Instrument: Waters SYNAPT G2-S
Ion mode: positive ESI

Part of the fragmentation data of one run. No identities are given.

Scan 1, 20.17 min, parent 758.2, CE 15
73.0 6
147.1 9
147.1 8
207.0 22
221.1 27
267.0 15
281.0 100
282.0 19
283.0 13
325.0 5
327.0 13
328.0 6
341.0 33
342.0 5
343.0 8
355.1 10
415.0 11
429.1 10
429.1 6
503.1 14
758.2 7
758.2 14

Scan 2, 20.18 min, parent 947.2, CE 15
64.2 61
114.9 63
129.4 70
151.0 75
153.8 80
170.2 77
201.3 91
202.5 69
235.6 84
272.5 71
335.8 75
360.1 61
444.3 62
495.5 63
510.6 68
573.8 79
577.3 100
641.7 63
804.3 63
874.2 97
877.1 62
878.1 65

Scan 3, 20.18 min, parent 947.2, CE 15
349.1 43
356.5 50
410.3 44
459.4 44
479.3 89
486.8 71
552.7 42
573.5 78
576.6 56
576.9 47
614.8 54
628.7 52
630.6 42
655.3 46
718.0 57
765.4 79
825.0 95
860.9 44
878.3 100
887.6 88
919.5 45
922.0 47

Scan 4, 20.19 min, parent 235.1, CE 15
52.7 50
53.9 54
60.4 48
69.0 50
69.2 73
71.2 48
71.4 98
72.4 58
80.4 64
89.7 52
97.2 66
99.0 47
100.2 48
100.9 46
101.4 61
111.5 100
124.2 76
129.5 72
165.6 52
190.2 46
191.9 50
214.7 63

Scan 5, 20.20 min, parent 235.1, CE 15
88.1 27
106.1 21
108.0 21
114.4 28
117.1 37
132.9 30
138.9 40
139.7 23
149.5 33
151.9 26
171.4 31
177.1 39
192.9 40
201.3 33
202.2 100
220.5 23

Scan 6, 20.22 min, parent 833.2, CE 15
147.1 42
207.0 48
221.1 29
221.1 98
267.0 45
281.0 72
281.0 28
282.0 30
283.0 36
341.0 38
342.0 29
343.0 22
355.1 100
355.1 100
356.1 68
357.1 41
401.0 37
415.0 32
429.1 26
639.9 22
826.0 22
833.2 33

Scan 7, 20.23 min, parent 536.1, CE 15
147.1 14
203.7 8
207.0 5
221.1 10
221.1 15
229.9 4
250.6 5
265.0 9
271.8 6
281.0 100
282.0 7
282.0 7
283.0 14
298.1 6
327.0 14
328.0 6
341.0 7
343.0 5
415.0 5
417.0 7
418.0 7
504.1 7

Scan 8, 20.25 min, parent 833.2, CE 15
73.0 17
147.1 9
147.1 12
207.0 15
221.1 64
267.0 33
268.0 17
269.0 11
281.0 26
281.0 37
282.0 14
283.0 16
328.0 13
341.0 25
342.0 13
355.1 100
356.1 18
356.1 9
357.1 17
358.1 12
429.1 16
833.2 26

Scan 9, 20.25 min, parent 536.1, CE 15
147.1 36
149.0 6
169.0 5
221.1 8
221.1 5
223.1 6
266.0 4
267.0 9
281.0 100
281.7 4
282.0 34
283.0 26
327.0 16
328.0 11
328.9 4
341.0 8
342.0 7
372.1 5
406.6 6
416.0 4
431.1 4
519.1 8

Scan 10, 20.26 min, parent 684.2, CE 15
102.1 10
147.1 27
207.0 34
221.1 36
222.1 13
223.1 10
267.0 11
267.0 26
281.0 9
281.0 17
341.0 100
342.0 28
342.0 17
343.0 18
355.1 27
356.1 16
401.0 18
429.1 59
430.1 31
431.1 10
491.7 8
684.2 33

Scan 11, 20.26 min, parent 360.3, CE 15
61.1 10
72.0 5
86.0 5
91.1 12
92.5 4
155.0 4
164.1 5
169.4 5
169.9 6
186.6 6
209.8 4
245.0 9
258.2 4
265.5 6
268.3 45
279.1 12
289.7 5
311.9 8
335.4 4
356.0 9
360.1 4
360.3 100

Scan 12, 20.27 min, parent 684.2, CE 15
73.0 17
147.1 15
207.0 42
208.0 10
221.1 40
267.0 16
268.0 10
281.0 18
325.0 11
341.0 100
342.0 11
342.0 19
343.0 19
355.1 43
356.1 8
401.0 13
403.0 9
429.1 52
430.1 14
430.1 9
431.1 31
684.2 16

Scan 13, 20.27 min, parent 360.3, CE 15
80.0 2
91.1 7
91.1 2
99.7 3
150.1 2
161.9 2
175.4 2
192.1 3
245.1 5
248.2 2
268.3 38
268.4 2
268.6 2
268.8 2
269.3 4
269.6 2
305.1 2
323.5 2
325.2 2
360.3 100

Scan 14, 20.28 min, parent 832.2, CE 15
147.1 25
221.1 26
222.1 11
223.1 12
234.2 10
267.0 22
269.0 8
281.0 63
282.0 23
283.0 11
341.0 24
355.1 100
356.1 42
357.1 22
415.0 11
416.0 10
417.0 9
429.1 12
503.1 9
608.7 10
614.1 9
832.2 17

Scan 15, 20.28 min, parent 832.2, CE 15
147.1 10
207.0 23
221.1 61
222.1 17
267.0 18
268.0 18
281.0 90
282.0 36
283.0 34
341.0 30
341.0 10
342.0 20
343.0 15
355.1 100
356.1 49
357.1 23
400.0 9
416.0 9
429.1 10
503.1 10
530.1 14
832.2 46

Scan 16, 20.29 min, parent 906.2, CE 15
147.1 25
207.0 29
207.0 35
221.1 76
255.0 20
267.0 21
281.0 41
281.0 23
282.0 24
341.0 19
341.0 72
342.0 22
355.1 83
356.1 33
357.1 22
380.3 18
429.1 100
430.1 39
431.1 40
849.0 17
906.2 17
906.2 36

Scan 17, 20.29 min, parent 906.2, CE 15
147.1 21
207.0 29
221.1 73
222.1 20
267.0 29
281.0 84
282.0 23
325.0 16
341.0 100
342.0 29
343.0 16
355.1 80
356.1 34
429.1 95
430.1 12
430.1 23
431.1 12
449.7 20
753.1 14
833.4 16
906.2 30
906.2 26

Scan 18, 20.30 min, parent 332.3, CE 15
65.0 3
72.7 2
80.0 2
80.6 2
91.1 34
92.1 2
92.7 2
102.0 2
113.7 4
127.4 3
129.4 2
139.0 3
146.6 2
147.4 2
172.2 2
191.0 2
219.0 3
240.3 40
240.3 7
241.3 7
241.3 2
332.3 100

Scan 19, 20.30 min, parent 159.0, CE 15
52.0 38
62.6 97
71.4 77
80.4 65
99.9 58
107.8 49
114.4 48
116.2 67
117.0 43
118.0 55
129.0 100
143.0 98
149.5 98

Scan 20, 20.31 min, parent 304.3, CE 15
58.1 8
71.6 4
75.2 8
79.0 11
91.1 17
99.3 4
136.6 5
138.8 4
138.9 10
157.0 7
159.0 5
167.0 5
188.4 5
208.5 8
212.2 61
212.5 4
213.2 4
224.2 10
237.0 5
261.0 5
280.4 8
304.3 100

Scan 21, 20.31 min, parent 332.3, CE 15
91.1 33
92.1 2
123.0 3
131.0 2
138.9 11
231.0 3
240.3 65
241.3 8
323.8 2
332.3 100

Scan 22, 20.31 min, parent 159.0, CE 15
75.9 100
113.0 63

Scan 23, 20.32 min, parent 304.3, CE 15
91.1 14
156.1 5
166.1 5
212.1 7
212.2 67
213.2 15
213.2 9
223.2 10
238.1 4
245.1 8
255.9 4
298.9 4
304.3 100

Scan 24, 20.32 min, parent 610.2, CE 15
73.0 12
147.1 15
207.0 11
221.1 49
222.1 15
223.1 6
251.0 8
265.0 7
267.0 66
268.0 17
269.0 9
281.0 56
282.0 8
282.0 9
283.0 9
355.1 100
356.1 37
357.0 8
357.1 23
401.0 15
401.0 12
610.2 7

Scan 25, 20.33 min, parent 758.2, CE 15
73.0 12
147.1 20
207.0 22
208.0 8
221.1 47
267.0 12
281.0 100
282.0 39
283.0 20
325.0 11
327.0 16
327.0 9
341.0 63
342.0 6
342.0 25
355.1 17
355.1 9
415.0 32
429.1 18
503.1 10
504.1 13
758.2 25

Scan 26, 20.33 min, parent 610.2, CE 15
73.0 25
147.1 22
149.0 5
221.1 32
222.1 10
251.0 6
265.0 7
267.0 71
268.0 25
269.0 12
281.0 43
282.0 10
283.0 6
327.0 7
355.1 100
356.1 39
357.1 23
384.9 7
401.0 21
402.0 9
415.0 6
610.2 23

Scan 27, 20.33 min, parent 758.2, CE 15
73.0 11
147.1 21
207.0 22
221.1 16
267.0 13
281.0 100
282.0 44
283.0 16
299.1 7
325.0 10
327.0 25
329.0 7
341.0 51
342.0 12
355.1 8
356.1 7
415.0 7
416.0 7
429.1 11
503.1 21
504.1 9
758.2 27

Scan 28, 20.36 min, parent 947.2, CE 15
118.9 73
140.2 70
196.3 67
197.0 82
197.6 67
234.7 77
317.2 66
353.6 79
392.8 73
455.7 67
467.9 76
490.6 77
641.4 80
731.9 100
742.7 67
794.7 67
836.2 71
846.6 65
847.4 72
854.6 71
879.0 68
879.1 91

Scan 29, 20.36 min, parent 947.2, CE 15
137.4 31
243.4 40
293.1 37
298.3 65
392.3 50
410.2 48
489.2 100
503.4 45
516.4 42
551.1 37
559.0 37
594.7 32
600.2 32
611.2 35
629.8 34
683.9 32
693.8 43
840.8 43
844.2 36
896.3 33
921.3 37
934.3 37

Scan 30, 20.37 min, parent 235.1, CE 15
50.6 68
54.6 51
57.6 38
64.1 49
84.4 50
89.1 35
93.2 37
96.2 44
100.9 100
116.7 36
118.3 39
132.3 36
144.1 41
145.9 39
160.1 38
161.5 64
188.8 48
191.2 39
208.3 40
214.3 44
220.0 39
229.1 40
